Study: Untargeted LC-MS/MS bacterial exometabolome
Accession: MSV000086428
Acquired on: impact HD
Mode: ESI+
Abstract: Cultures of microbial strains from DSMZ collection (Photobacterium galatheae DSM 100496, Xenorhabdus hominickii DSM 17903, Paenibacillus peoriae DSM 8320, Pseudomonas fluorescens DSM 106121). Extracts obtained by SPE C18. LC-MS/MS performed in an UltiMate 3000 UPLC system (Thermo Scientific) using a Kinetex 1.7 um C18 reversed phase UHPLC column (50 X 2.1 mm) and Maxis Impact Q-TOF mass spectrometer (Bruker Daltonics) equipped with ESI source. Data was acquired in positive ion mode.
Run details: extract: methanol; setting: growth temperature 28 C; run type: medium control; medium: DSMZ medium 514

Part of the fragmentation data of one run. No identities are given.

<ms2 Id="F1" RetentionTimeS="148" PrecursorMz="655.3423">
<masses>70.013 127.048 143.082 155.047 169.066 171.045 171.082 226.095 242.128 244.107 260.104 268.109 283.122 299.155 311.156 315.151 339.153 357.165 358.168 368.218 372.176 396.179 396.213 414.190 415.193 485.231 486.234 655.343</masses>
<heights>5 14 11 30 10 18 8 12 5 5 29 13 10 6 10 31 21 92 18 10 8 11 7 31 7 100 25 27</heights>
</ms2>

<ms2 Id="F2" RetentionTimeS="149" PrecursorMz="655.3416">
<masses>127.048 141.066 143.082 155.047 169.065 171.045 226.094 260.104 268.110 283.121 311.156 315.151 316.154 339.153 340.154 357.165 372.177 396.178 414.190 485.230 486.233 487.236 655.343</masses>
<heights>4 4 4 8 10 16 8 4 10 3 10 34 6 22 4 12 9 10 5 100 23 4 9</heights>
</ms2>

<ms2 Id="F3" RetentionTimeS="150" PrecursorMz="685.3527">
<masses>70.013 127.048 129.063 141.067 155.047 169.066 171.045 187.079 226.095 227.080 244.108 268.109 284.107 311.155 339.153 345.164 373.161 396.179 402.189 414.190 430.186 497.230 515.242 516.245 529.258 682.361 683.364 685.356</masses>
<heights>10 17 10 8 31 11 29 18 14 9 11 15 15 14 22 29 31 18 7 7 28 7 100 27 12 19 9 22</heights>
</ms2>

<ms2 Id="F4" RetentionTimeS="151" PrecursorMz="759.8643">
<masses>143.082 155.047 156.043 171.046 171.082 213.073 260.104 272.105 343.149 373.197 430.222 485.265 513.263 593.780 594.282 594.782 595.325 628.330 674.295 674.811 675.309 675.810 678.835 679.338 679.836 756.393 757.395 759.864</masses>
<heights>19 11 11 15 10 11 19 17 13 28 17 13 21 89 58 27 10 16 26 26 27 12 34 26 12 100 83 68</heights>
</ms2>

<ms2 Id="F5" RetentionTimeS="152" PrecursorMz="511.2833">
<masses>70.013 86.049 116.029 127.047 129.028 143.082 155.047 171.045 171.081 173.061 183.120 184.123 211.118 226.095 227.097 228.110 229.131 240.148 255.124 268.146 283.122 286.157 311.192 312.195 339.190 368.217 383.219 396.215</masses>
<heights>19 5 8 14 6 9 30 8 8 29 100 13 13 50 7 7 7 16 6 15 7 6 35 7 8 13 17 14</heights>
</ms2>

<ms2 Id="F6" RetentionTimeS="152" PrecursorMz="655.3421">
<masses>70.013 86.012 127.047 141.066 143.081 155.047 169.066 171.045 173.060 226.095 244.107 268.109 270.126 286.122 311.155 315.151 316.153 339.153 340.155 342.199 357.164 372.178 396.178 414.190 485.231 486.234 487.235 655.343</masses>
<heights>6 5 7 7 5 12 13 25 8 10 7 14 5 25 12 37 6 24 5 5 8 11 11 6 100 25 5 9</heights>
</ms2>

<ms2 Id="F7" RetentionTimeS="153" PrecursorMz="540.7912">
<masses>86.012 129.027 129.064 155.048 155.084 157.064 171.045 183.083 200.076 228.111 229.129 254.129 255.125 257.104 257.140 284.142 285.138 311.156 328.184 329.184 356.181 363.190 363.691 425.206 426.211 442.234 442.722 443.236</masses>
<heights>9 16 100 19 16 81 35 21 13 25 11 14 14 28 15 13 36 10 45 11 20 65 27 45 11 65 9 18</heights>
</ms2>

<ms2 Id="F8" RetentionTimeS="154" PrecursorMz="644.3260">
<masses>86.012 86.049 143.082 155.048 159.044 171.045 171.081 187.043 189.058 190.062 227.115 228.112 244.071 255.113 268.109 286.123 315.152 343.148 344.151 354.190 357.165 410.229 411.217 414.225 428.243 429.246 456.240 457.241</masses>
<heights>8 7 10 8 14 15 8 39 100 9 13 8 10 24 8 30 10 46 9 13 18 8 7 7 37 9 31 7</heights>
</ms2>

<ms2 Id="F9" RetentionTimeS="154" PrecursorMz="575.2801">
<masses>70.013 86.012 120.041 127.048 143.046 143.082 155.048 171.045 171.081 177.072 227.080 268.110 284.107 285.138 301.134 302.119 325.135 339.153 396.177 397.165 410.232 438.193 471.216 472.199 473.200 481.234 509.232 510.236</masses>
<heights>21 15 18 17 13 36 27 61 14 22 15 21 30 14 18 48 13 25 21 24 13 18 34 79 20 22 100 25</heights>
</ms2>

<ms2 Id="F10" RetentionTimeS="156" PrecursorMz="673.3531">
<masses>86.012 143.046 143.082 155.048 171.045 171.082 172.048 188.074 242.128 270.125 271.128 313.171 327.151 341.168 342.172 370.197 398.194 412.247 440.243 442.721 443.222 483.287 485.230 503.242 504.245 511.284 670.360 673.353</masses>
<heights>7 10 10 8 67 9 6 16 39 73 12 12 9 50 10 11 12 17 18 15 7 10 8 100 25 13 7 12</heights>
</ms2>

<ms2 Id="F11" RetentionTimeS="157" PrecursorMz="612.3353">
<masses>70.013 127.048 143.046 143.082 155.048 169.102 171.045 171.082 197.101 229.131 238.096 254.129 256.109 268.110 272.141 273.145 286.158 329.168 339.189 340.192 366.166 367.186 384.177 442.223 443.226 484.272 525.270 612.333</masses>
<heights>7 7 6 10 20 19 28 7 14 25 7 9 6 14 50 7 12 15 32 6 7 26 10 100 25 13 10 21</heights>
</ms2>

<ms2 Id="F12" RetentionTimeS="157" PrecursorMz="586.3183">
<masses>70.013 86.012 86.049 127.047 143.045 143.082 147.041 155.048 171.045 171.081 172.048 183.120 188.074 189.058 242.128 246.123 247.090 270.126 271.128 286.123 313.171 327.151 341.169 342.172 412.247 416.206 417.209 440.243</masses>
<heights>6 11 6 5 18 19 8 10 100 9 9 6 11 6 33 6 5 70 9 7 11 6 34 7 10 65 13 10</heights>
</ms2>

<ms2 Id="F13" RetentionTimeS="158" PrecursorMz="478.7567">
<masses>72.029 86.012 86.049 129.064 130.067 143.045 143.082 157.064 171.045 197.137 211.118 214.093 215.089 225.136 228.111 232.117 256.145 266.111 270.161 285.174 299.191 300.102 313.172 326.132 327.188 398.266 418.196 439.187</masses>
<heights>25 10 14 100 8 6 8 76 19 11 10 10 15 12 6 14 18 25 6 8 8 16 26 7 12 13 14 11</heights>
</ms2>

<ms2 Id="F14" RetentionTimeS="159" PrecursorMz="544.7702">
<masses>86.012 120.041 129.064 143.045 155.048 157.064 171.045 177.072 178.075 205.070 214.093 226.132 242.091 244.144 256.145 301.171 313.172 327.189 357.129 372.213 398.267 414.153 442.721 443.223 443.724 485.231 528.312 529.314</masses>
<heights>20 27 15 15 3 12 27 41 5 6 4 4 11 15 4 18 8 4 7 14 4 5 100 51 13 5 12 4</heights>
</ms2>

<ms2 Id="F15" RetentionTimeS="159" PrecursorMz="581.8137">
<masses>70.013 86.012 86.049 127.048 143.046 143.082 155.048 171.045 171.082 183.120 211.118 268.110 268.146 353.206 354.208 381.203 410.233 411.719 412.221 412.722 438.228 440.232 496.758 497.260 497.761 498.262 555.287 556.291</masses>
<heights>4 11 5 4 10 26 10 30 6 22 6 9 4 22 5 10 6 34 15 4 8 8 100 58 17 4 29 8</heights>
</ms2>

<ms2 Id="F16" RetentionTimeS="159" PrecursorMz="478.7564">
<masses>72.029 86.012 86.049 129.064 130.067 143.046 143.082 157.064 171.045 197.138 211.118 214.094 215.089 225.135 228.111 232.117 256.145 266.110 285.174 300.103 313.173 324.214 326.132 327.187 398.267 401.168 418.197 439.186</masses>
<heights>22 13 17 100 8 9 11 72 22 14 8 9 15 12 7 13 18 24 7 19 22 7 9 11 12 7 13 10</heights>
</ms2>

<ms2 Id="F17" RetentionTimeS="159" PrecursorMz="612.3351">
<masses>70.013 86.012 127.048 143.046 143.082 155.048 171.045 171.081 181.068 183.120 226.095 229.131 238.096 256.108 268.110 272.142 286.158 327.152 339.188 353.205 366.166 367.185 384.177 440.232 442.223 484.272 525.270 525.772</masses>
<heights>31 24 38 28 40 77 77 32 17 53 17 100 29 28 25 25 48 19 17 28 28 16 37 24 51 48 52 27</heights>
</ms2>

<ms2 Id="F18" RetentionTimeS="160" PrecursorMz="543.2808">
<masses>72.030 86.012 120.040 129.064 143.046 155.047 157.064 171.045 177.072 178.075 205.070 214.093 226.132 242.091 244.143 256.145 301.171 313.172 327.188 357.129 372.213 398.266 414.153 442.721 443.222 443.724 485.230 528.312</masses>
<heights>4 19 27 19 16 6 17 26 44 5 6 5 4 11 16 6 20 9 5 7 16 6 5 100 46 11 5 12</heights>
</ms2>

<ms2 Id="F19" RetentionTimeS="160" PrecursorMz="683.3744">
<masses>86.013 127.048 143.046 155.048 169.102 171.045 197.101 226.131 229.131 254.129 256.145 268.110 286.158 318.114 339.190 340.192 343.184 344.187 367.186 368.188 399.214 400.215 424.211 442.224 513.263 514.266 515.269 683.374</masses>
<heights>5 6 5 13 15 24 10 5 22 6 8 12 7 17 27 5 23 4 24 6 38 13 11 5 100 28 4 13</heights>
</ms2>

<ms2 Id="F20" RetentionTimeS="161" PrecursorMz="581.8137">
<masses>70.013 86.012 86.048 127.048 143.046 143.082 155.048 171.045 171.082 183.120 211.118 226.094 229.131 244.107 268.110 353.206 354.209 381.203 399.213 411.719 412.221 438.229 440.231 496.759 497.260 497.762 555.287 556.290</masses>
<heights>10 17 9 11 14 45 21 40 12 27 7 9 9 11 12 23 7 12 7 33 16 10 7 100 57 20 31 9</heights>
</ms2>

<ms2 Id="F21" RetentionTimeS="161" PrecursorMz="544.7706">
<masses>72.029 86.012 86.049 120.040 127.048 129.064 143.046 143.082 155.048 157.064 171.045 177.072 189.058 214.093 242.091 244.144 256.144 263.119 301.170 313.171 320.146 327.189 372.213 398.270 442.721 443.223 443.725 528.309</masses>
<heights>14 29 14 34 11 43 23 13 19 38 38 50 12 9 12 21 11 32 26 22 13 12 17 11 100 57 13 11</heights>
</ms2>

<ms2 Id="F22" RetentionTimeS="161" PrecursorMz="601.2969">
<masses>86.012 102.011 141.030 143.045 159.043 171.045 187.043 244.144 285.101 286.086 287.089 301.170 318.115 359.181 370.197 371.182 399.178 414.226 415.229 499.748 508.261 508.754 509.255 509.757 510.256 561.302</masses>
<heights>14 4 12 11 30 16 17 12 10 27 4 7 4 4 4 9 5 51 11 5 28 100 49 15 4 5</heights>
</ms2>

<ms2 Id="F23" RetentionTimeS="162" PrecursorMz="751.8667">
<masses>143.082 156.043 171.045 171.081 189.058 213.073 272.106 343.147 396.179 485.266 495.252 513.262 524.244 585.783 586.285 586.785 624.336 625.339 648.318 648.814 649.310 658.299 659.303 666.812 667.313 670.839 671.340 751.867</masses>
<heights>23 16 23 11 17 19 21 13 12 18 12 22 13 100 65 28 56 20 28 24 12 32 12 31 21 23 18 62</heights>
</ms2>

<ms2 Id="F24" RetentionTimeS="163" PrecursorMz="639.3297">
<masses>86.012 86.049 143.046 155.048 171.045 173.024 183.120 211.119 258.124 268.111 286.122 353.205 381.202 411.719 412.221 438.227 440.231 456.203 496.758 497.260 497.761 498.262 553.303 555.287 556.287 612.310 613.313 639.332</masses>
<heights>5 12 5 6 14 5 11 4 9 5 10 13 8 22 10 6 5 4 100 56 17 4 4 18 6 40 13 9</heights>
</ms2>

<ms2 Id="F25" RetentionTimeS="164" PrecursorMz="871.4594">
<masses>171.045 189.058 254.093 272.105 325.136 343.148 382.162 400.173 417.200 485.267 486.270 495.251 513.263 514.265 542.292 552.276 570.287 571.290 655.379 656.383 665.363 666.368 683.375 684.378 685.380 701.350 702.354 871.460</masses>
<heights>7 28 13 19 10 17 11 20 12 35 10 18 57 15 9 13 31 9 39 14 21 8 100 39 8 48 17 56</heights>
</ms2>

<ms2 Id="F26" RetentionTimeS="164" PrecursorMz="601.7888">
<masses>86.012 102.011 141.029 143.045 155.048 159.044 171.045 187.042 214.092 226.130 244.143 286.085 287.089 288.138 301.171 371.181 399.179 414.226 415.228 431.206 456.202 508.261 508.753 509.255 509.757 510.258 561.301 575.280</masses>
<heights>17 5 12 12 3 29 17 16 3 3 13 33 4 5 7 12 7 49 11 4 3 4 100 61 19 4 5 3</heights>
</ms2>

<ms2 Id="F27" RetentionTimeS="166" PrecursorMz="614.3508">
<masses>72.029 86.012 86.049 129.064 157.064 174.093 189.058 190.061 197.137 211.118 214.093 225.136 228.111 256.145 270.162 285.174 299.191 302.155 313.172 314.174 324.214 327.188 328.191 381.239 398.267 399.270 426.264 427.267</masses>
<heights>8 6 6 24 34 7 100 9 16 10 12 22 11 19 6 14 19 6 63 11 14 35 6 7 43 10 28 8</heights>
</ms2>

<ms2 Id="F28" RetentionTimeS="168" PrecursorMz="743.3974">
<masses>86.012 129.064 157.063 171.045 189.058 197.137 205.055 211.118 214.093 225.136 228.111 256.145 285.174 299.191 313.171 314.174 318.114 319.118 324.213 327.189 328.191 381.239 398.266 399.270 426.263 427.267 431.205 743.398</masses>
<heights>6 5 10 12 12 4 5 4 4 9 4 7 6 8 35 6 100 15 6 19 4 4 29 7 24 7 5 11</heights>
</ms2>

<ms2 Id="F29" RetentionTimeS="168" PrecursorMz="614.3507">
<masses>72.029 86.012 86.049 129.064 157.063 171.045 174.093 189.058 190.062 197.137 211.118 214.093 225.135 228.110 256.145 270.162 285.174 286.121 299.191 313.171 314.174 324.214 327.188 381.240 398.267 399.270 426.263 427.266</masses>
<heights>6 7 7 22 30 10 7 100 8 13 9 10 19 9 17 6 12 6 16 54 10 11 29 6 36 8 24 5</heights>
</ms2>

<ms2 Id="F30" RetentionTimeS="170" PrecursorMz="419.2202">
<masses>70.013 72.029 120.041 127.048 128.051 129.064 155.047 156.050 157.064 166.054 217.109 263.119 264.123 303.117 320.146 321.150</masses>
<heights>24 4 9 51 4 5 45 4 5 5 4 100 16 5 28 6</heights>
</ms2>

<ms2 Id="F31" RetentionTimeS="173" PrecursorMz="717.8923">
<masses>86.012 86.048 143.045 143.082 155.047 171.045 188.074 215.114 242.128 260.103 261.107 270.126 272.142 286.120 341.168 398.194 412.213 441.238 442.235 469.235 483.287 511.286 577.261 582.322 597.318 597.819 598.320 717.896</masses>
<heights>14 13 10 9 12 54 15 12 27 100 11 34 9 16 23 12 10 12 21 14 13 18 12 11 75 58 21 16</heights>
</ms2>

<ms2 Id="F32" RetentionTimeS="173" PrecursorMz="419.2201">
<masses>70.013 72.029 86.012 86.048 110.029 116.029 120.041 121.043 127.047 128.051 129.063 143.045 155.047 156.047 157.063 166.051 171.045 177.072 213.098 217.108 263.119 264.122 303.118 320.145 321.149 344.131 361.136 417.661</masses>
<heights>26 7 9 8 4 5 49 5 63 4 14 5 49 4 7 5 4 16 4 6 100 15 5 24 6 3 3 4</heights>
</ms2>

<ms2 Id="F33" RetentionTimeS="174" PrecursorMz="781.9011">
<masses>86.048 171.045 241.096 244.108 258.124 286.123 353.206 354.193 381.203 401.158 430.186 458.182 459.185 496.757 497.259 497.761 525.265 543.276 544.278 553.260 553.298 555.287 571.271 572.275 612.311 613.312 639.333 781.903</masses>
<heights>27 17 15 18 37 55 20 16 16 19 19 88 19 88 47 15 34 82 26 22 16 31 100 31 60 23 14 97</heights>
</ms2>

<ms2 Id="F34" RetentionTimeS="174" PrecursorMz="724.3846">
<masses>86.049 143.082 171.045 171.081 211.155 239.153 286.121 343.148 344.152 353.205 354.193 369.200 381.202 410.232 411.719 412.220 428.243 429.247 438.227 456.239 457.243 496.758 497.260 497.762 555.288 612.309 613.315 724.386</masses>
<heights>12 33 14 27 16 15 31 81 14 12 17 11 10 18 16 12 95 24 19 60 13 100 57 20 19 45 12 47</heights>
</ms2>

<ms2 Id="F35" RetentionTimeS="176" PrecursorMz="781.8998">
<masses>86.049 171.045 244.108 258.124 286.122 353.205 354.190 355.148 383.146 401.158 411.719 430.186 440.170 458.182 459.186 469.225 496.757 497.261 525.263 543.275 544.279 553.260 555.286 571.271 572.275 612.311 613.313 781.901</masses>
<heights>25 13 16 18 46 14 15 13 19 41 11 13 17 63 15 13 60 31 23 91 26 28 25 100 30 44 12 61</heights>
</ms2>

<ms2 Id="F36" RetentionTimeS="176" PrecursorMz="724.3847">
<masses>86.049 143.082 171.045 171.081 173.060 211.154 239.152 244.108 245.106 286.122 343.149 344.151 354.192 428.242 429.247 438.225 456.239 457.242 496.759 497.259 497.760 555.288 612.309 638.838 639.340 639.838 713.314 724.387</masses>
<heights>18 53 38 34 36 18 17 16 25 38 80 17 16 95 19 17 55 17 100 58 20 20 39 75 48 23 17 49</heights>
</ms2>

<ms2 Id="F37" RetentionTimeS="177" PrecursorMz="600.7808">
<masses>70.013 120.040 155.047 171.045 173.061 174.064 177.072 183.120 188.074 189.058 211.118 229.131 256.145 263.119 284.142 320.145 341.170 371.145 375.156 399.214 415.247 417.204 433.201 460.249 488.245 513.227 541.223 542.227</masses>
<heights>8 10 11 30 100 9 19 6 12 9 9 21 12 39 14 15 6 9 8 35 9 30 40 12 11 8 34 10</heights>
</ms2>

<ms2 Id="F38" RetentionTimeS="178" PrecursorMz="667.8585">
<masses>86.012 86.049 116.029 143.045 143.082 155.047 171.045 171.081 172.049 173.061 188.075 189.057 256.145 284.142 285.145 341.169 399.179 454.260 496.759 497.261 525.270 553.295 582.804 583.306 583.807 584.308 612.312 667.860</masses>
<heights>10 8 9 11 21 5 35 6 4 25 4 5 9 13 4 4 9 4 10 5 6 6 100 68 23 6 4 5</heights>
</ms2>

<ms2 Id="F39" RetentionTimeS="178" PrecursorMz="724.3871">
<masses>86.012 86.049 143.082 155.048 171.045 171.082 173.061 229.131 244.107 256.146 284.141 286.120 301.134 341.168 343.148 369.202 428.243 456.240 496.758 497.259 522.215 601.319 612.310 638.839 639.341 639.839 640.341 724.391</masses>
<heights>12 11 39 18 41 20 16 11 20 12 18 17 20 11 32 14 35 22 43 19 11 10 19 100 75 29 12 26</heights>
</ms2>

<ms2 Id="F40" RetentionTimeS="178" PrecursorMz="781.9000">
<masses>86.049 143.083 155.047 171.045 173.062 189.058 229.130 244.107 260.102 270.123 286.123 286.157 353.206 354.192 401.159 442.226 458.181 496.758 497.262 525.260 543.276 544.280 555.285 571.271 572.272 612.319 613.323 781.903</masses>
<heights>32 24 44 55 25 32 22 32 21 35 55 27 26 29 48 37 82 52 58 26 90 29 43 100 36 58 25 50</heights>
</ms2>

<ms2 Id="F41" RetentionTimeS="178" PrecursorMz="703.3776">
<masses>70.013 86.012 86.048 116.030 120.041 127.047 143.046 143.082 155.047 171.045 171.081 173.060 187.079 189.058 244.107 263.119 284.142 286.121 320.147 337.172 341.169 399.180 530.257 618.325 618.826 619.326 700.366 703.370</masses>
<heights>11 13 12 16 12 11 12 28 31 58 10 14 21 12 22 20 23 27 20 11 10 15 16 100 76 22 13 14</heights>
</ms2>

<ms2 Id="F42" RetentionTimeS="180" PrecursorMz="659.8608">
<masses>86.012 86.048 116.029 143.045 143.082 155.048 171.045 171.082 173.061 256.144 284.143 341.169 399.179 426.263 454.258 474.763 488.760 489.262 489.767 490.226 517.273 537.300 574.806 575.308 575.809 576.311 612.313 659.861</masses>
<heights>10 9 9 10 19 4 36 7 24 9 14 5 10 4 4 5 11 6 4 7 5 7 100 64 23 5 5 4</heights>
</ms2>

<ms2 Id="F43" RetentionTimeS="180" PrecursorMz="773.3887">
<masses>86.012 116.029 143.045 171.045 173.061 188.074 256.145 284.143 286.122 287.125 341.169 375.156 399.214 460.250 461.253 488.245 489.249 569.292 570.295 773.389</masses>
<heights>3 7 3 22 10 9 8 11 100 15 4 9 5 13 4 13 5 18 7 9</heights>
</ms2>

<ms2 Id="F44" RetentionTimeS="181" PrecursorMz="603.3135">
<masses>70.013 86.013 86.048 120.041 127.048 129.065 143.045 143.082 155.047 171.045 171.082 173.061 177.072 229.132 263.119 264.122 268.110 286.122 286.158 320.146 321.147 387.191 399.214 400.215 417.205 433.201 434.204 435.205</masses>
<heights>10 7 4 8 10 4 7 9 23 27 3 10 5 16 100 17 5 6 4 27 4 4 15 3 3 76 18 4</heights>
</ms2>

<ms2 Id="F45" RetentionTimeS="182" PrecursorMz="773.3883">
<masses>86.012 86.048 116.030 127.048 143.045 155.048 171.045 173.060 188.074 189.059 256.144 263.121 270.126 284.142 285.142 286.122 287.124 341.168 375.155 399.213 460.249 461.253 488.247 489.248 525.263 569.293 570.296 773.385</masses>
<heights>5 5 11 4 5 7 31 13 10 5 12 5 4 15 5 100 16 4 8 6 14 6 15 4 4 19 6 8</heights>
</ms2>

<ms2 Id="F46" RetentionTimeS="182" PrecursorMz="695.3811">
<masses>86.012 86.049 127.048 143.045 143.081 155.048 171.045 171.082 173.061 187.078 189.058 211.119 229.131 244.107 256.146 263.119 270.125 284.142 341.170 456.239 496.762 581.331 608.343 610.327 610.828 611.330 612.310 695.383</masses>
<heights>11 17 11 13 31 24 48 11 10 29 13 10 9 29 13 11 12 21 14 15 13 10 10 100 86 27 14 12</heights>
</ms2>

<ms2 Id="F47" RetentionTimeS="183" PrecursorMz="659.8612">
<masses>70.013 86.012 86.049 116.029 120.040 143.046 143.082 155.047 171.045 171.082 173.061 189.059 256.145 263.119 268.145 284.141 341.166 344.169 399.179 488.759 517.274 537.302 574.807 575.309 575.808 576.310 612.312 659.860</masses>
<heights>5 13 12 12 8 15 28 7 46 9 27 7 12 7 5 16 7 5 12 9 6 10 100 63 25 6 5 5</heights>
</ms2>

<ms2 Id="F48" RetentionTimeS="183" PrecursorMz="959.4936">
<masses>155.047 171.045 242.091 263.119 313.172 320.144 341.168 398.195 419.220 433.202 527.241 530.258 531.261 541.259 543.256 587.282 588.283 612.336 640.332 641.331 660.337 661.337 697.353 698.358 955.497 956.501 957.507 959.493</masses>
<heights>15 12 22 27 15 19 37 13 9 10 10 42 23 27 9 23 16 10 64 22 66 20 23 10 29 50 21 100</heights>
</ms2>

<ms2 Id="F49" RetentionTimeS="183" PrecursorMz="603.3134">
<masses>70.013 86.012 86.048 120.040 127.048 129.064 143.046 143.082 155.047 156.045 171.045 171.081 173.060 177.072 183.120 189.058 227.077 229.131 256.145 263.118 264.122 284.144 286.121 320.146 387.195 399.211 433.200 434.204</masses>
<heights>13 9 18 17 14 13 9 23 30 7 43 7 15 6 6 9 6 18 7 100 20 11 7 25 6 10 57 17</heights>
</ms2>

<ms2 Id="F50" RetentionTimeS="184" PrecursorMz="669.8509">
<masses>86.013 86.048 120.040 127.047 129.064 143.046 143.082 155.048 171.045 173.062 188.075 189.058 201.098 229.131 230.134 242.128 263.117 268.110 270.125 286.122 286.159 341.168 353.204 399.214 400.217 433.200 440.242 582.804</masses>
<heights>10 9 8 7 6 7 9 12 27 9 8 8 7 79 9 9 8 8 15 7 16 17 6 100 25 7 9 6</heights>
</ms2>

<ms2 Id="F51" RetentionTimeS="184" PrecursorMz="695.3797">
<masses>70.013 86.049 120.040 127.047 143.082 155.049 171.045 173.061 183.120 187.079 189.058 229.130 244.107 263.118 270.125 284.142 320.143 341.170 353.207 381.202 433.202 496.758 497.262 512.302 610.326 610.831 611.327 612.307</masses>
<heights>33 39 25 26 55 47 94 38 25 43 40 25 36 25 30 37 26 27 24 26 30 39 26 22 100 68 35 31</heights>
</ms2>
